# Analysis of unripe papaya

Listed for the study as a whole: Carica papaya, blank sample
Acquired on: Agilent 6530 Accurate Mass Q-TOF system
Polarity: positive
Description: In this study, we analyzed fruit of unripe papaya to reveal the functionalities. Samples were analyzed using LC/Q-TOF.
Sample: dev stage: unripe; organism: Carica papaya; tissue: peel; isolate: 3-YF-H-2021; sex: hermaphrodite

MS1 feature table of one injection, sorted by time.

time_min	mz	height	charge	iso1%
12.21	233.986	1.2e3	-	-
12.21	140.954	2.4e3	-	-
12.21	237.977	1.2e3	-	-
12.22	176.028	1.4e3	-	-
12.24	142.962	1.7e3	-	-
12.25	139.967	1.7e3	-	-
12.25	99.925	1.6e3	-	-
12.26	130.966	2.5e3	-	-
12.27	143.959	1.6e3	-	-
12.28	186.965	1.2e3	-	-
12.29	139.964	2.0e3	-	-
12.31	113.963	1.9e3	-	-
12.32	159.969	1.3e3	-	-
12.33	112.957	1.4e3	-	-
12.33	172.971	1.3e3	-	-
12.34	189.968	1.2e3	-	-
12.36	139.969	1.3e3	-	-
12.36	186.966	1.1e3	-	-
12.37	131.930	1.7e3	-	-
12.37	189.964	1.1e3	-	-
12.38	204.985	1.4e3	-	-
12.40	111.984	1.4e3	-	-
12.41	200.000	2.1e3	-	-
12.42	189.966	1.3e3	-	-
12.42	75.026	1.2e3	-	-
12.43	184.984	1.2e3	-	-
12.43	172.969	1.2e3	-	-
12.43	99.925	1.3e3	-	-
12.44	959.963	1.8e3	-	-
12.44	143.961	1.2e3	-	-
12.45	121.138	1.2e3	-	-
12.46	154.966	1.2e3	-	-
12.46	204.982	1.7e3	-	-
12.48	139.964	1.6e3	-	-
12.48	139.968	1.2e3	-	-
12.49	182.982	3.0e3	-	-
12.50	189.964	1.5e3	-	-
12.50	237.979	1.3e3	-	-
12.52	176.028	1.3e3	-	-
12.53	186.959	1.3e3	-	-
12.56	186.964	1.4e3	-	-
12.56	233.983	1.2e3	-	-
12.57	204.982	1.3e3	-	-
12.58	189.965	1.6e3	-	-
12.58	98.971	1.1e3	-	-
12.58	140.954	2.7e3	-	-
12.59	130.925	1.6e3	-	-
12.62	158.000	2.0e3	-	-
12.63	237.979	1.4e3	-	-
12.63	189.963	1.3e3	-	-
12.63	154.967	1.2e3	-	-
12.63	176.026	1.2e3	-	-
12.65	204.985	1.5e3	-	-
12.65	99.926	1.4e3	-	-
12.65	217.956	1.2e3	-	-
12.65	139.966	1.5e3	-	-
12.68	124.961	1.2e3	-	-
12.70	100.934	1.2e3	-	-
12.70	189.966	1.4e3	-	-
12.70	172.969	1.2e3	-	-
12.71	694.137	1.2e3	-	-
12.72	189.962	1.3e3	-	-
12.72	154.965	1.3e3	-	-
12.73	222.955	1.3e3	-	-
12.73	113.964	1.6e3	-	-
12.75	140.954	3.1e3	-	-
12.76	111.984	1.3e3	-	-
12.77	157.966	1.9e3	-	-
12.77	143.959	1.4e3	-	-
12.78	237.976	1.6e3	-	-
12.78	59.050	1.3e3	-	-
12.79	959.964	1.8e3	-	-
12.80	191.953	2.2e3	-	-
12.80	121.138	1.6e3	-	-
12.80	131.930	1.7e3	-	-
12.80	87.927	1.4e3	-	-
12.80	126.965	1.2e3	-	-
12.80	237.980	1.4e3	-	-
12.81	191.956	1.9e3	-	-
12.82	189.965	1.6e3	-	-
12.82	154.968	1.1e3	-	-
12.84	217.956	1.1e3	-	-
12.86	204.985	1.3e3	-	-
12.89	113.963	1.8e3	-	-
12.89	130.965	1.6e3	-	-
12.89	142.963	1.5e3	-	-
12.92	191.954	2.3e3	-	-
12.92	70.958	1.5e3	-	-
12.95	204.986	1.5e3	-	-
12.95	112.957	1.2e3	-	-
12.98	139.966	1.3e3	-	-
12.99	130.966	1.6e3	-	-
13.00	98.962	1.4e3	-	-
13.01	159.969	1.1e3	-	-
13.01	186.965	1.3e3	-	-
13.02	694.138	1.1e3	-	-
13.04	142.962	1.6e3	-	-
13.04	204.983	1.3e3	-	-
13.04	217.956	1.2e3	-	-
13.05	157.965	1.6e3	-	-
13.07	189.969	1.4e3	-	-
13.08	99.926	1.3e3	-	-
13.08	99.968	1.4e3	-	-
13.11	75.026	1.2e3	-	-
13.11	186.963	1.3e3	-	-
13.12	114.981	1.1e3	-	-
13.15	139.965	1.5e3	-	-
13.15	117.935	1.4e3	-	-
13.15	237.978	1.2e3	-	-
13.16	959.959	1.7e3	-	-
13.16	114.982	1.3e3	-	-
13.20	959.964	1.6e3	-	-
13.22	154.967	1.3e3	-	-
13.24	131.928	1.4e3	-	-
13.24	172.970	1.3e3	-	-
13.25	130.928	1.2e3	-	-
13.26	157.966	1.6e3	-	-
13.26	142.960	1.6e3	-	-
13.27	130.923	1.2e3	-	-
13.29	122.053	2.5e3	-	-
13.29	142.962	1.4e3	-	-
13.30	139.964	1.4e3	-	-
13.32	99.968	1.2e3	-	-
13.36	114.982	1.3e3	-	-
13.40	182.982	2.2e3	-	-
13.41	371.237	1.9e3	-	-
13.41	142.962	1.6e3	-	-
13.41	130.926	1.3e3	-	-
13.42	113.964	1.5e3	-	-
13.42	176.028	1.2e3	-	-
13.44	157.966	2.0e3	-	-
13.51	109.942	1.2e3	-	-
13.51	143.959	1.4e3	-	-
13.51	114.983	1.5e3	-	-
13.54	113.964	2.1e3	-	-
13.54	122.055	1.7e3	-	-
13.55	142.964	1.7e3	-	-
13.55	191.952	1.4e3	-	-
13.55	112.957	1.4e3	-	-
13.56	124.962	1.2e3	-	-
13.56	186.961	1.3e3	-	-
13.57	131.929	1.5e3	-	-
13.57	199.999	1.6e3	-	-
13.58	59.050	1.5e3	-	-
13.60	191.954	1.5e3	-	-
13.60	99.926	1.5e3	-	-
13.60	109.944	1.1e3	-	-
13.61	959.964	1.4e3	-	-
13.61	114.983	1.2e3	-	-
13.61	142.962	1.4e3	-	-
13.66	186.958	1.3e3	-	-
13.69	117.935	1.5e3	-	-
13.73	186.957	1.5e3	-	-
13.74	249.994	1.7e3	-	-
13.74	112.958	1.3e3	-	-
13.75	199.999	1.3e3	-	-
13.76	121.138	1.4e3	-	-
13.76	172.970	1.2e3	-	-
13.77	182.981	2.0e3	-	-
13.78	186.960	1.3e3	-	-
13.78	142.963	1.3e3	-	-
13.79	249.998	1.3e3	-	-
13.80	70.958	1.4e3	-	-
13.80	131.929	1.4e3	-	-
13.82	124.962	1.4e3	-	-
13.82	139.967	1.3e3	-	-
13.83	99.926	1.2e3	-	-
13.84	176.930	1.7e3	-	-
13.85	133.068	1.3e3	-	-
13.87	200.000	1.2e3	-	-
13.88	139.967	1.7e3	-	-
13.88	249.995	1.3e3	-	-
13.88	77.502	1.2e3	-	-
13.89	99.926	1.4e3	-	-
13.90	343.218	1.1e3	-	-
13.93	114.982	1.2e3	-	-
13.95	142.961	1.2e3	-	-
13.96	239.148	2.2e3	-	-
13.97	182.983	1.6e3	-	-
13.99	158.001	2.7e3	-	-
13.99	182.981	2.1e3	-	-
14.00	143.959	1.1e3	-	-
14.01	154.966	1.2e3	-	-
14.02	232.980	2.0e3	-	-
14.03	959.964	1.4e3	-	-
14.05	121.139	1.4e3	-	-
14.06	130.966	2.1e3	-	-
14.06	112.957	1.5e3	-	-
14.10	131.929	1.5e3	-	-
14.10	142.960	1.2e3	-	-
14.10	114.981	1.2e3	-	-
14.12	232.981	1.6e3	-	-
14.14	99.926	1.5e3	-	-
14.15	122.053	2.6e3	-	-
14.17	158.000	2.8e3	-	-
14.21	142.963	1.4e3	-	-
14.22	186.959	1.8e3	-	-
14.23	142.961	1.3e3	-	-
14.25	367.149	1.4e3	-	-
14.25	959.960	1.3e3	-	-
14.26	176.928	1.2e3	-	-
14.27	232.980	1.9e3	-	-
14.30	209.139	1.7e3	-	-
14.31	209.136	1.5e3	-	-
14.31	100.933	1.2e3	-	-
14.32	77.501	1.2e3	-	-
14.33	121.138	1.4e3	-	-
14.34	99.925	1.3e3	-	-
14.34	142.961	1.3e3	-	-
14.37	580.295	1.1e3	-	-
14.37	158.001	3.0e3	-	-
14.37	109.944	1.3e3	-	-
14.38	186.960	1.4e3	-	-
14.39	186.958	1.4e3	-	-
14.39	232.979	1.6e3	-	-
14.39	99.928	1.2e3	-	-
14.40	112.956	1.2e3	-	-
14.42	128.952	2.7e3	-	-
14.43	117.935	1.5e3	-	-
14.44	420.248	1.8e3	-	-
14.44	135.101	1.3e3	-	-
14.45	200.000	1.1e3	-	-
14.46	580.294	2.3e3	1	34
14.47	114.981	1.2e3	-	-
14.47	959.964	1.2e3	-	-
14.47	154.967	1.3e3	-	-
14.50	117.934	1.2e3	-	-
14.51	121.139	1.4e3	-	-
14.51	70.958	1.3e3	-	-
14.52	186.959	1.3e3	-	-
14.53	136.061	1.5e3	-	-
14.55	142.962	1.3e3	-	-
14.56	111.984	1.6e3	-	-
14.58	332.134	2.5e3	-	-
14.58	59.050	2.0e3	-	-
14.59	182.983	1.9e3	-	-
14.60	87.925	1.7e3	-	-
14.60	959.963	1.2e3	-	-
14.61	232.978	1.3e3	-	-
14.62	274.201	1.7e3	-	-
14.63	117.093	1.3e3	-	-
14.64	186.959	1.3e3	-	-
14.65	296.170	1.3e3	-	-
14.66	142.961	1.2e3	-	-
14.66	147.042	1.4e3	-	-
14.68	186.956	1.2e3	-	-
14.70	182.980	1.7e3	-	-
14.71	142.961	1.2e3	-	-
14.72	99.926	1.4e3	-	-
14.74	112.957	1.5e3	-	-
14.75	131.929	1.2e3	-	-
14.75	159.092	1.4e3	-	-
14.81	158.000	3.0e3	-	-
14.84	111.983	1.7e3	-	-
14.84	109.944	1.3e3	-	-
14.85	117.935	1.5e3	-	-
14.89	154.968	1.4e3	-	-
14.90	157.965	2.1e3	-	-
14.90	124.963	1.2e3	-	-
14.90	96.961	2.7e3	-	-
14.91	257.192	2.2e3	-	-
14.91	182.982	1.8e3	-	-
14.91	238.180	1.2e3	-	-
14.92	122.053	2.6e3	-	-
14.95	959.964	1.2e3	-	-
14.95	113.963	1.7e3	-	-
14.95	218.100	1.3e3	-	-
14.95	186.962	1.2e3	-	-
14.96	142.962	1.3e3	-	-
14.97	112.959	1.1e3	-	-
15.03	112.956	1.3e3	-	-
15.03	231.169	1.3e3	-	-
15.06	98.962	1.2e3	-	-
15.08	550.285	2.0e3	-	-
15.09	186.957	1.4e3	-	-
15.10	580.295	1.5e3	-	-
15.10	121.138	1.3e3	-	-
15.11	124.962	1.1e3	-	-
15.12	286.201	1.3e3	-	-
15.19	158.001	2.9e3	-	-
15.19	300.202	1.3e3	-	-
15.19	109.944	1.2e3	-	-
15.21	99.926	1.6e3	-	-
15.22	114.981	1.1e3	-	-
15.22	186.956	1.3e3	-	-
15.24	112.957	1.3e3	-	-
15.24	154.969	1.2e3	-	-
15.25	581.299	2.5e3	-	-
15.27	112.959	1.2e3	-	-
15.28	147.043	1.7e3	-	-
15.30	172.971	1.3e3	-	-
15.30	182.984	1.2e3	-	-
15.30	959.964	1.1e3	-	-
15.31	128.952	2.9e3	-	-
15.32	113.963	1.7e3	-	-
15.33	186.957	1.4e3	-	-
15.34	135.101	2.2e3	-	-
15.35	182.981	1.8e3	-	-
15.39	117.935	1.5e3	-	-
15.41	134.060	1.7e3	-	-
15.41	401.125	1.6e3	-	-
15.46	419.250	1.3e3	-	-
15.46	112.957	1.2e3	-	-
15.46	182.977	1.6e3	-	-
15.47	111.983	1.2e3	-	-
15.48	109.944	1.4e3	-	-
15.49	130.967	1.7e3	-	-
15.49	124.962	1.2e3	-	-
15.51	666.296	2.1e3	-	-
15.53	142.965	1.3e3	-	-
15.55	186.959	1.3e3	-	-
15.55	113.961	1.3e3	-	-
15.58	114.982	1.2e3	-	-
15.63	157.966	1.7e3	-	-
15.63	327.229	1.1e3	-	-
15.64	182.982	1.9e3	-	-
15.65	177.054	1.2e3	-	-
15.66	117.935	1.3e3	-	-
15.69	131.930	1.3e3	-	-
15.69	154.967	1.2e3	-	-
15.70	182.978	1.7e3	-	-
15.71	130.966	1.5e3	-	-
15.71	506.249	1.3e3	-	-
15.77	254.174	1.8e3	-	-
15.81	124.963	1.2e3	-	-
15.83	186.958	1.1e3	-	-
15.85	87.925	1.6e3	-	-
15.86	111.984	1.4e3	-	-
15.86	117.937	1.3e3	-	-
15.86	154.969	1.1e3	-	-
15.86	420.260	1.3e3	-	-
15.86	391.160	1.1e3	-	-
15.88	223.153	1.9e3	-	-
15.88	182.980	1.7e3	-	-
15.90	520.237	1.9e3	-	-
15.90	109.943	1.2e3	-	-
15.94	506.249	1.1e3	-	-
15.95	256.191	1.4e3	-	-
15.96	416.099	1.4e3	-	-
15.99	182.982	1.7e3	-	-
16.00	420.259	2.8e3	-	-
16.02	122.053	2.3e3	-	-
16.02	182.977	1.5e3	-	-
16.05	186.958	1.3e3	-	-
16.06	111.984	1.3e3	-	-
16.07	182.978	1.6e3	-	-
16.09	374.217	1.6e3	-	-
16.11	142.961	1.4e3	-	-
16.11	109.944	1.2e3	-	-
16.13	182.982	1.4e3	-	-
16.15	158.001	2.5e3	-	-
16.15	131.930	1.5e3	-	-
16.21	223.154	2.1e3	-	-
16.25	220.168	1.8e3	-	-
16.26	274.202	1.3e3	-	-
16.27	246.178	2.8e3	2	42
16.27	239.183	1.6e3	-	-
16.29	109.944	1.3e3	-	-
16.29	126.964	1.2e3	-	-
16.30	491.348	1.2e3	-	-
16.30	124.962	1.2e3	-	-
16.32	182.980	1.7e3	-	-
16.34	175.976	2.5e3	-	-
16.36	288.145	2.1e3	-	-
16.38	288.142	1.5e3	-	-
16.39	70.958	1.1e3	-	-
16.39	77.501	1.2e3	-	-
16.39	112.955	1.2e3	-	-
16.40	388.253	1.2e3	-	-
16.46	121.138	1.7e3	-	-
16.47	128.951	1.5e3	-	-
16.47	70.958	1.2e3	-	-
16.48	98.964	1.2e3	-	-
16.50	420.186	2.5e3	-	-
16.51	147.043	1.9e3	-	-
16.51	446.202	1.8e3	-	-
16.52	128.952	2.5e3	-	-
16.53	182.979	1.8e3	-	-
16.53	77.501	1.3e3	-	-
16.55	418.134	2.1e3	-	-
16.56	130.967	1.5e3	-	-
16.56	112.956	1.2e3	-	-
16.59	319.207	1.9e3	-	-
16.61	77.502	1.1e3	-	-
16.62	117.935	1.5e3	-	-
16.63	182.982	1.6e3	-	-
16.66	122.053	2.7e3	-	-
16.69	87.925	1.5e3	-	-
16.70	193.143	2.7e3	-	-
16.70	117.091	1.2e3	-	-
16.71	150.045	1.5e3	-	-
16.71	182.982	1.6e3	-	-
16.71	131.930	1.4e3	-	-
16.72	186.962	1.1e3	-	-
16.73	147.044	2.4e3	-	-
16.74	157.966	1.4e3	-	-
16.76	59.050	1.7e3	-	-
16.77	247.186	1.2e3	-	-
16.78	257.191	1.5e3	-	-
16.78	329.212	1.3e3	-	-
